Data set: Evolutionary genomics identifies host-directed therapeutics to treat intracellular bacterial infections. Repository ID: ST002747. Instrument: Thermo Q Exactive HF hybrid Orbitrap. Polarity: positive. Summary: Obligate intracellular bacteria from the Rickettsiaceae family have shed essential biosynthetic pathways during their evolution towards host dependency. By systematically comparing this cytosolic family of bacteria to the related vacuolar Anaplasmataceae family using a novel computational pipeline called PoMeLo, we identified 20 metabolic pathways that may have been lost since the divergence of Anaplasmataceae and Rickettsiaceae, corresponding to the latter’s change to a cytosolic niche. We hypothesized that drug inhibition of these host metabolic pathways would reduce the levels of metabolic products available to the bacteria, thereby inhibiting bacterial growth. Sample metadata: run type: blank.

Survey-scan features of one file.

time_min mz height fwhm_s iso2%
12.63 600.468 2.9e5 78 -
12.63 658.511 2.5e5 52 -
12.63 342.192 1.8e5 24 -
12.63 726.502 1.7e5 54 -
12.63 582.556 1.6e5 51 -
12.63 667.605 1.5e5 18 -
12.63 737.059 1.5e5 26 -
12.63 604.449 1.3e5 41 -
12.63 230.102 1.2e5 24 -
12.63 619.586 9.9e4 4 -
12.63 496.385 8.0e4 15 -
12.64 722.527 1.1e5 9 -
12.65 493.408 3.5e5 48 -
12.65 507.424 2.3e5 42 -
12.65 435.395 1.4e5 17 -
12.65 375.358 1.0e5 9 -
12.65 651.576 2.2e5 36 -
12.65 301.794 2.1e5 6 -
12.65 285.154 2.0e5 19 -
12.65 263.149 1.3e5 54 -
12.65 732.549 1.1e5 17 -
12.65 280.176 1.0e5 7 -
12.66 362.194 1.5e5 49 -
12.66 223.217 1.3e5 15 -
12.66 381.300 7.9e4 8 -
12.66 794.723 7.8e4 6 -
12.67 422.172 1.4e5 6 -
12.67 408.156 9.8e4 5 -
12.68 358.368 2.3e5 48 -
12.68 480.395 7.7e4 3 -
12.68 539.021 1.5e5 7 -
12.68 448.291 1.5e5 36 -
12.68 601.520 8.9e4 10 -
12.68 599.581 8.7e4 5 -
12.68 223.169 8.1e4 6 -
12.68 225.160 7.9e4 14 -
12.68 629.504 7.7e4 5 -
12.69 794.585 2.0e5 52 -
12.69 595.009 1.2e5 6 -
12.69 645.498 7.7e4 12 -
12.70 780.568 3.6e5 32 -
12.70 473.265 2.4e5 3 -
12.70 1343.289 1.4e5 3 33
12.70 277.910 1.1e5 9 -
12.70 784.528 9.7e4 2 -
12.70 534.453 8.1e4 7 -
12.70 589.531 3.2e5 2 -
12.70 595.589 3.1e5 5 -
12.70 263.269 2.8e5 16 -
12.70 623.621 2.7e5 4 -
12.70 221.223 2.7e5 4 -
12.70 443.359 2.4e5 3 -
12.70 356.327 1.3e5 2 -
12.70 400.248 1.2e5 4 -
12.70 332.331 1.0e5 8 -
12.70 707.492 8.5e4 10 -
12.70 627.537 8.3e4 4 -
12.71 721.508 5.3e5 3 -
12.71 332.291 4.4e5 3 -
12.71 389.229 2.4e5 4 -
12.71 305.157 2.3e5 6 -
12.71 345.898 1.5e5 3 -
12.71 373.184 1.3e5 5 -
12.71 414.265 1.1e5 50 -
12.71 335.881 1.1e5 3 -
12.71 361.235 1.0e5 6 -
12.71 457.351 8.4e4 3 -
12.72 254.173 5.6e5 17 -
12.72 685.436 4.9e5 3 -
12.72 261.131 4.4e5 3 -
12.72 329.157 4.0e5 6 -
12.72 413.267 3.6e5 3 -
12.72 441.298 2.8e5 3 -
12.72 559.518 2.5e5 2 -
12.72 587.549 2.3e5 2 -
12.72 553.461 1.7e5 2 -
12.72 349.184 1.6e5 4 -
12.72 396.907 1.4e5 2 -
12.72 399.308 1.2e5 3 -
12.72 340.394 1.2e5 3 -
12.72 429.319 1.1e5 6 -
12.72 385.293 9.0e4 3 -
12.72 266.157 7.7e4 6 -
12.73 285.131 5.1e5 3 -
12.73 243.942 4.0e5 3 -
12.73 379.917 3.8e5 2 -
12.73 515.892 3.7e5 2 -
12.73 296.220 2.6e5 5 -
12.73 335.126 2.5e5 3 -
12.73 441.210 2.4e5 3 -
12.73 437.875 1.9e5 2 -
12.73 505.864 1.7e5 2 -
12.73 311.929 1.7e5 2 -
12.73 573.851 1.6e5 2 -
12.73 464.895 1.5e5 2 -
12.73 369.888 1.5e5 2 -
12.73 304.300 1.5e5 4 -
12.73 317.194 1.5e5 2 -
12.73 443.335 1.3e5 4 -
12.73 550.629 1.1e5 4 -
12.73 393.298 9.8e4 3 -
12.73 413.324 9.1e4 2 -
12.73 430.390 8.4e4 3 -
12.73 393.210 8.3e4 3 -
12.73 373.220 8.2e4 2 -
12.73 341.266 7.8e4 2 -
12.73 447.904 5.2e5 2 -
12.73 309.131 4.3e5 5 -
12.73 634.877 4.3e5 2 -
12.73 420.885 3.8e5 2 -
12.73 488.873 3.4e5 2 -
12.73 702.864 3.4e5 2 -
12.73 583.880 3.3e5 2 -
12.73 770.852 2.5e5 1 -
12.73 556.861 2.4e5 2 -
12.73 273.167 2.3e5 4 -
12.73 651.867 2.3e5 2 -
12.73 331.210 2.3e5 2 -
12.73 351.100 2.2e5 2 -
12.73 352.898 2.1e5 2 -
12.73 446.888 2.0e5 2 -
12.73 242.926 2.0e5 2 -
12.73 294.939 1.9e5 4 -
12.73 624.848 1.9e5 2 -
12.73 425.288 1.9e5 2 -
12.73 514.876 1.6e5 1 -
12.73 692.835 1.6e5 1 -
12.73 378.900 1.5e5 2 -
12.73 422.882 1.5e5 2 -
12.73 241.105 1.4e5 3 -
12.73 369.132 1.4e5 2 -
12.73 312.194 1.2e5 4 -
12.73 309.227 1.1e5 3 -
12.73 463.879 1.0e5 2 -
12.73 259.152 9.6e4 5 -
12.73 295.957 8.6e4 2 -
12.73 429.241 7.6e4 2 -
12.75 258.098 4.5e5 4 -
12.75 299.317 4.2e5 2 -
12.75 488.956 3.7e5 2 -
12.75 400.903 2.2e5 2 -
12.75 556.944 2.0e5 1 -
12.75 344.339 1.9e5 2 -
12.75 258.116 1.6e5 3 -
12.75 468.891 1.5e5 2 -
12.75 536.879 1.4e5 2 -
12.75 330.154 1.1e5 3 -
12.75 259.249 9.5e4 1 -
12.75 573.935 8.4e4 1 -
12.75 313.296 8.1e4 1 -
12.75 478.927 8.0e4 2 -
12.75 285.301 7.9e4 2 -
12.75 420.968 3.0e5 2 -
12.75 264.928 3.0e5 2 -
12.75 284.993 2.0e5 2 -
12.75 332.916 1.7e5 2 -
12.75 231.255 1.7e5 2 -
12.75 384.370 1.3e5 2 -
12.75 259.286 1.0e5 1 -
12.75 328.176 9.7e4 4 -
12.75 505.947 9.5e4 1 -
12.75 270.146 8.8e4 3 -
12.76 372.184 1.0e5 2 -
12.76 232.908 1.2e5 4 -
12.76 436.871 1.0e5 4 -
12.77 300.896 1.6e5 4 -
12.77 540.890 9.3e4 4 -
12.77 368.883 1.4e5 4 -
12.77 504.859 7.9e4 2 -
12.78 272.945 1.1e5 7 -
12.78 424.897 7.9e4 11 -
12.78 408.920 7.7e4 5 -
12.79 335.164 3.1e5 1 -
12.79 349.179 3.0e5 1 -
12.79 321.148 1.3e5 1 -
12.80 379.014 1.4e5 1 -
12.82 349.180 1.3e5 1 -
12.82 379.014 1.2e5 1 -
12.83 304.895 9.1e4 8 -
12.98 418.880 1.7e5 29 -
12.99 339.069 8.8e4 35 -
13.00 255.944 3.0e5 19 -
13.00 385.903 7.6e4 11 -
13.01 350.893 3.1e5 23 -
13.02 273.955 9.9e4 15 -
13.02 300.916 9.1e4 15 -
13.02 323.932 2.2e5 21 -
13.02 296.971 1.6e5 17 -
13.04 480.851 7.7e4 14 -
13.05 282.905 2.5e5 20 -
